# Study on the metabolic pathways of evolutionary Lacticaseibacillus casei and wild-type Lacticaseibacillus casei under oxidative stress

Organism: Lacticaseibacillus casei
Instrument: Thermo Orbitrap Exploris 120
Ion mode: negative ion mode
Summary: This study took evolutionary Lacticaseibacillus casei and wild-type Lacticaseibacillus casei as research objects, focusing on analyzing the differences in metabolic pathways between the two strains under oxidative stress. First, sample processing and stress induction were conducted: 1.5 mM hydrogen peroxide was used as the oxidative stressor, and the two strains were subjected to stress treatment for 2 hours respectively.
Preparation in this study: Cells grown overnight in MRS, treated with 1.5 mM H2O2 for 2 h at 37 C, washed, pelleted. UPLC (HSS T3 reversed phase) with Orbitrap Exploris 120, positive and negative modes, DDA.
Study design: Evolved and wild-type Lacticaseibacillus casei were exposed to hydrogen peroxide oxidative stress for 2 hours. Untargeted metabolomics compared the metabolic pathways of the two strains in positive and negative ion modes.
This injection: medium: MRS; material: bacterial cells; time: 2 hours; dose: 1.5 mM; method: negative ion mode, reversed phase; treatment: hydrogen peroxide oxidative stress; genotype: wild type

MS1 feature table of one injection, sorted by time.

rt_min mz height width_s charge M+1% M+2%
0.81 268.0134 6.2e5 5 - - -
0.81 194.0274 5.1e5 7 - - -
0.81 540.9486 4.9e5 2 - - -
0.81 463.0995 4.4e5 3 - - -
0.81 342.0135 4.0e5 6 - - -
0.82 196.8849 1.0e6 12 - - -
0.82 259.0072 6.7e5 5 - - -
0.82 245.9470 4.5e5 5 - - -
0.83 435.9582 1.5e6 5 - - -
0.83 279.0293 1.3e6 4 - - -
0.83 213.0016 8.4e5 4 - - -
0.83 175.9329 6.4e5 6 - - -
0.83 199.9416 3.9e5 8 - - -
0.83 405.0288 2.7e6 4 - - -
0.83 243.0624 2.3e6 10 - - -
0.83 191.0345 1.5e6 6 - - -
0.83 289.0680 9.7e5 6 - - -
0.83 174.9563 4.7e5 3 - - -
0.84 134.0177 4.1e5 3 - - -
0.84 91.0037 1.5e6 10 - - -
0.85 199.0377 1.4e6 3 - - -
0.85 144.0303 1.2e6 4 - - -
0.85 290.9443 4.1e5 5 - - -
0.85 248.9785 5.2e5 6 - - -
0.86 303.0334 1.5e6 2 1 21 -
0.86 240.9112 8.3e5 4 - - -
0.86 289.0372 6.6e5 2 - - -
0.86 151.0262 4.4e5 3 - - -
0.86 146.9831 4.1e5 5 - - -
0.86 187.0015 2.4e6 3 - - -
0.86 188.9493 7.6e5 6 - - -
0.86 333.9630 7.0e5 2 - - -
0.86 282.0291 6.4e5 6 - - -
0.86 239.9035 4.1e5 3 - - -
0.86 333.0941 1.6e6 3 1 16 -
0.86 187.0421 1.4e6 3 - - -
0.86 307.0340 1.2e6 3 - - -
0.86 565.0481 9.5e5 3 - - -
0.86 431.1407 6.7e5 3 - - -
0.87 157.0119 1.6e6 6 - - -
0.87 217.0118 1.0e6 3 - - -
0.87 232.9757 9.4e5 3 - - -
0.87 246.0080 6.9e5 3 - - -
0.87 263.0086 6.0e5 3 - - -
0.87 231.9677 5.0e5 3 - - -
0.87 224.9573 4.8e5 4 - - -
0.87 208.9833 1.4e6 4 - - -
0.87 224.9478 9.5e5 4 - - -
0.87 424.0070 6.0e5 6 - - -
0.87 244.1304 4.2e5 2 - - -
0.88 606.0748 1.6e6 8 1 24 -
0.88 384.9844 7.5e5 5 - - -
0.88 270.9443 3.9e5 4 - - -
0.88 88.9881 2.7e6 4 - - -
0.88 89.0296 7.0e5 3 - - -
0.88 298.0240 5.6e5 5 - - -
0.88 172.9859 4.2e5 4 - - -
0.89 190.0358 4.2e5 3 - - -
0.89 306.0497 4.2e5 2 - - -
0.90 113.0244 3.3e6 3 - - -
0.90 226.0123 5.9e5 4 - - -
0.90 198.9364 4.5e5 4 - - -
0.90 146.9387 4.5e5 3 - - -
0.90 216.0990 4.2e5 5 - - -
0.90 308.0989 2.7e6 4 1 14 -
0.90 315.1312 6.9e5 2 - - -
0.90 218.9824 5.5e5 6 - - -
0.90 240.0491 5.0e5 3 - - -
0.91 113.0248 3.0e6 1 - - -
0.91 112.9857 1.7e6 3 - - -
0.91 247.9848 6.3e5 4 - - -
0.91 88.9881 3.0e6 2 - - -
0.91 196.0229 5.0e5 3 - - -
0.92 160.0253 1.7e6 3 - - -
0.92 174.9562 5.6e5 3 - - -
0.92 229.0469 4.4e5 2 - - -
0.92 100.0040 4.3e5 7 - - -
0.92 420.0103 1.7e6 2 - - -
0.92 402.9955 7.4e5 10 - - -
0.92 190.9286 6.6e5 3 - - -
0.92 235.9262 4.2e5 3 - - -
0.93 163.0249 7.1e5 4 - - -
0.93 145.0143 6.8e5 1 - - -
0.93 217.0832 2.7e6 1 - - -
0.93 262.0934 2.4e6 1 1 8 -
0.93 526.1197 7.1e5 1 1 17 -
0.93 134.0473 7.1e5 1 - - -
0.93 361.1366 6.7e5 1 - - -
0.93 256.0135 6.6e5 9 - - -
0.93 262.0022 5.7e5 1 - - -
0.93 130.0146 5.3e5 2 - - -
0.93 309.0398 5.0e5 1 - - -
0.93 315.0506 4.7e5 1 - - -
0.93 542.0701 4.1e5 1 - - -
0.94 116.0353 1.4e6 2 - - -
0.94 231.0989 5.0e5 1 - - -
0.94 514.0713 2.3e6 1 - - -
0.94 402.9842 1.9e6 1 - - -
0.94 278.1248 1.6e6 1 - - -
0.94 215.0675 1.2e6 1 - - -
0.94 160.0614 7.2e5 1 - - -
0.94 238.0026 2.8e6 3 - - -
0.94 513.1245 2.6e6 2 - - -
0.94 211.0012 1.3e6 2 - - -
0.94 174.0407 1.2e6 3 - - -
0.94 256.0939 1.1e6 3 - - -
0.95 668.0762 3.1e6 2 - - -
0.95 652.0820 3.0e6 2 - - -
0.95 709.1139 2.8e6 2 - - -
0.95 693.1183 1.7e6 1 - - -
0.95 383.0467 1.7e6 2 - - -
0.95 652.1956 1.6e6 1 - - -
0.95 154.9985 1.6e6 2 - - -
0.95 725.1096 1.4e6 2 - - -
0.95 135.0313 8.5e5 3 - - -
0.95 328.0454 1.4e6 2 - - -
0.95 251.0774 1.2e6 3 - - -
0.95 426.9635 1.2e6 2 - - -
0.96 613.0210 1.4e6 2 - - -
0.96 627.9859 1.4e6 2 - - -
0.96 290.0883 1.3e6 5 - - -
0.96 187.0423 1.2e6 2 - - -
0.96 628.9929 2.7e6 2 - - -
0.96 122.0248 1.3e6 5 - - -
0.97 310.9692 2.9e6 2 - - -
0.98 442.0080 1.1e6 3 - - -
0.98 289.9368 1.7e6 6 - - -
0.98 72.9931 1.5e6 3 - - -
0.98 474.1842 1.4e6 2 - - -
0.99 151.0262 3.1e6 2 - - -
0.99 372.9738 2.2e6 2 - - -
0.99 129.0325 1.7e6 2 - - -
0.99 373.9815 1.6e6 2 - - -
0.99 359.1573 1.4e6 2 - - -
0.99 358.0184 1.0e6 2 - - -
0.99 99.0088 7.6e5 5 - - -
0.99 121.0296 5.5e5 52 - - -
0.99 275.0885 1.5e6 1 - - -
0.99 440.0397 1.4e6 2 - - -
0.99 357.0026 1.0e6 2 - - -
0.99 470.1518 8.1e5 3 - - -
0.99 310.9790 7.2e5 2 - - -
0.99 310.9972 7.0e5 2 - - -
1.00 295.0339 2.7e6 2 - - -
1.00 247.9847 2.3e6 2 - - -
1.00 115.0038 1.9e6 4 - - -
1.00 247.9941 1.2e6 2 - - -
1.00 186.0409 1.1e6 3 - - -
1.00 424.0670 1.1e6 1 - - -
1.00 556.2366 7.9e5 2 - - -
1.00 164.0121 7.7e5 3 - - -
1.00 513.0761 6.5e5 3 - - -
1.00 263.9679 5.5e5 2 - - -
1.00 492.0717 5.5e5 1 - - -
1.00 102.0197 5.3e5 8 - - -
1.00 274.1046 4.4e5 3 - - -
1.00 279.9223 4.0e5 3 - - -
1.00 116.0352 2.8e6 1 - - -
1.00 344.1097 1.1e6 3 - - -
1.00 288.1202 1.0e6 3 - - -
1.00 262.0933 8.6e5 2 - - -
1.00 245.0779 6.3e5 3 - - -
1.00 280.1039 5.5e5 2 - - -
1.00 141.0194 4.8e5 7 - - -
1.00 600.2271 4.6e5 3 - - -
1.01 588.1101 2.8e6 3 1 24 -
1.01 160.0616 2.5e6 2 - - -
1.01 196.0227 1.3e6 3 - - -
1.01 193.0354 1.2e6 37 - - -
1.01 231.0277 1.1e6 2 - - -
1.01 484.2162 9.6e5 3 - - -
1.01 313.1143 8.8e5 3 - - -
1.01 284.0754 7.3e5 2 - - -
1.01 263.9589 5.4e5 2 - - -
1.01 185.9940 4.5e5 3 - - -
1.01 275.0173 4.3e5 2 - - -
1.01 71.0138 2.1e6 4 - - -
1.01 421.1099 1.2e6 2 - - -
1.01 146.0459 1.0e6 9 - - -
1.01 227.9601 7.3e5 3 - - -
1.01 200.0564 4.4e5 3 - - -
1.01 456.1736 4.4e5 2 - - -
1.01 471.1622 1.9e6 2 1 31 -
1.01 223.0461 9.8e5 47 - - -
1.01 178.0439 5.8e5 3 - - -
1.01 327.1311 4.7e5 2 - - -
1.02 131.0351 1.3e6 31 - - -
1.02 281.1146 5.8e5 2 - - -
1.02 329.1829 4.2e5 2 - - -
1.02 295.0937 2.1e6 2 1 32 -
1.02 217.0300 1.1e6 9 - - -
1.02 240.0490 8.5e5 4 - - -
1.02 320.1286 6.5e5 2 - - -
1.02 614.2428 5.9e5 2 - - -
1.02 387.2247 5.9e5 1 - - -
1.02 360.1049 5.1e5 2 - - -
1.02 390.1027 4.1e5 3 - - -
1.02 642.2851 4.1e5 2 - - -
1.02 590.1233 4.1e5 3 - - -
1.03 524.1038 1.9e6 2 1 23 -
